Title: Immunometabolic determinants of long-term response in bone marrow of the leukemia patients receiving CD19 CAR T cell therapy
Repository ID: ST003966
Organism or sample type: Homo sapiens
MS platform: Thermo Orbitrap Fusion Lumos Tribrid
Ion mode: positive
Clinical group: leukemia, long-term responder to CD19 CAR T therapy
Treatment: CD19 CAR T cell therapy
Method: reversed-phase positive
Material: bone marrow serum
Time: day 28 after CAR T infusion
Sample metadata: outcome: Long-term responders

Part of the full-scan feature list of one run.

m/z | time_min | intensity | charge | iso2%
617.434 | 9.41 | 1.7e6 | 1 | -
661.460 | 9.41 | 1.5e6 | 1 | -
141.959 | 9.41 | 5.9e5 | - | -
378.212 | 9.42 | 3.0e6 | 1 | -
149.060 | 9.42 | 1.8e6 | - | -
337.105 | 9.42 | 1.6e6 | - | -
406.244 | 9.42 | 8.8e5 | - | -
510.355 | 9.44 | 4.8e6 | - | -
140.986 | 9.44 | 4.0e6 | - | -
440.410 | 9.44 | 1.3e6 | - | -
617.936 | 9.44 | 1.1e6 | 2 | -
616.463 | 9.45 | 2.6e6 | 1 | 9
288.254 | 9.45 | 1.1e6 | - | -
894.635 | 9.45 | 8.2e5 | 1 | -
115.964 | 9.46 | 3.0e6 | - | -
456.335 | 9.46 | 2.5e6 | 2 | -
595.421 | 9.46 | 2.2e6 | 2 | -
447.822 | 9.46 | 6.2e5 | 2 | -
511.359 | 9.48 | 1.5e6 | - | -
573.408 | 9.50 | 2.8e6 | 2 | -
572.437 | 9.50 | 2.5e6 | 1 | -
434.322 | 9.50 | 1.4e6 | 2 | -
734.507 | 9.50 | 8.5e5 | 2 | -
564.895 | 9.50 | 6.0e5 | - | -
425.809 | 9.50 | 5.9e5 | 2 | -
466.425 | 9.51 | 3.3e6 | - | -
850.609 | 9.51 | 1.7e6 | 1 | 16
712.494 | 9.51 | 1.2e6 | 2 | -
178.288 | 9.51 | 1.1e6 | - | -
380.256 | 9.52 | 4.6e6 | 1 | -
640.478 | 9.52 | 4.0e6 | 1 | -
806.583 | 9.52 | 3.3e6 | 1 | -
551.395 | 9.52 | 2.8e6 | 2 | -
264.269 | 9.52 | 1.7e6 | 1 | -
242.202 | 9.52 | 7.6e5 | - | -
542.882 | 9.52 | 7.5e5 | 2 | -
500.277 | 9.53 | 4.4e6 | 1 | -
116.962 | 9.53 | 3.8e6 | - | -
690.481 | 9.53 | 1.7e6 | 2 | -
123.080 | 9.54 | 2.5e6 | - | -
113.017 | 9.54 | 1.1e6 | - | -
611.287 | 9.54 | 1.1e6 | - | -
540.426 | 9.54 | 1.1e6 | - | -
596.452 | 9.54 | 9.2e5 | - | -
529.382 | 9.56 | 3.0e6 | 2 | -
200.201 | 9.56 | 1.2e6 | - | -
353.269 | 9.56 | 1.1e6 | - | -
762.557 | 9.57 | 4.3e6 | 1 | 10
528.411 | 9.57 | 2.0e6 | 1 | -
520.869 | 9.57 | 8.6e5 | 2 | -
659.955 | 9.57 | 6.0e5 | 2 | -
116.962 | 9.58 | 3.9e6 | - | -
668.469 | 9.58 | 1.8e6 | 2 | -
116.053 | 9.58 | 1.4e6 | - | -
223.064 | 9.58 | 1.1e6 | - | -
498.856 | 9.58 | 8.5e5 | 2 | -
297.083 | 9.58 | 8.0e5 | - | -
507.369 | 9.59 | 3.2e6 | 2 | -
646.455 | 9.59 | 2.5e6 | 2 | -
530.385 | 9.59 | 6.4e5 | - | -
624.442 | 9.60 | 2.8e6 | 2 | -
476.278 | 9.60 | 2.4e6 | 1 | -
490.280 | 9.61 | 1.1e6 | - | -
952.677 | 9.61 | 7.4e5 | 1 | -
115.964 | 9.62 | 3.6e6 | - | -
718.531 | 9.62 | 3.5e6 | 1 | 12
485.356 | 9.62 | 2.9e6 | 2 | -
312.363 | 9.62 | 1.2e6 | - | -
741.516 | 9.62 | 1.1e6 | - | -
112.520 | 9.62 | 7.9e5 | - | -
763.527 | 9.62 | 7.4e5 | 2 | -
602.429 | 9.63 | 3.6e6 | - | -
476.843 | 9.63 | 8.0e5 | 2 | -
165.983 | 9.63 | 7.2e5 | - | -
178.288 | 9.64 | 1.7e6 | - | -
325.201 | 9.65 | 1.4e6 | - | -
529.208 | 9.65 | 9.7e5 | - | -
742.017 | 9.65 | 9.6e5 | 1 | -
295.227 | 9.65 | 6.3e5 | - | -
463.343 | 9.66 | 2.7e6 | 2 | -
468.308 | 9.66 | 2.5e6 | - | -
147.080 | 9.66 | 2.4e6 | - | -
602.931 | 9.66 | 2.1e6 | 1 | -
484.384 | 9.66 | 9.8e5 | 1 | -
223.133 | 9.66 | 8.4e5 | - | -
485.182 | 9.66 | 8.1e5 | - | -
593.916 | 9.66 | 6.6e5 | - | -
265.143 | 9.66 | 6.4e5 | - | -
486.359 | 9.66 | 5.9e5 | - | -
674.505 | 9.67 | 3.3e6 | 1 | 10
454.830 | 9.67 | 9.0e5 | 2 | -
483.364 | 9.67 | 8.0e5 | - | -
571.903 | 9.67 | 7.9e5 | 2 | -
349.135 | 9.67 | 6.7e5 | - | -
697.489 | 9.68 | 2.3e6 | 2 | -
754.510 | 9.68 | 2.0e6 | - | -
719.502 | 9.68 | 1.8e6 | 2 | -
908.651 | 9.68 | 1.3e6 | 1 | -
603.433 | 9.68 | 7.2e5 | 2 | -
580.416 | 9.69 | 3.9e6 | 2 | -
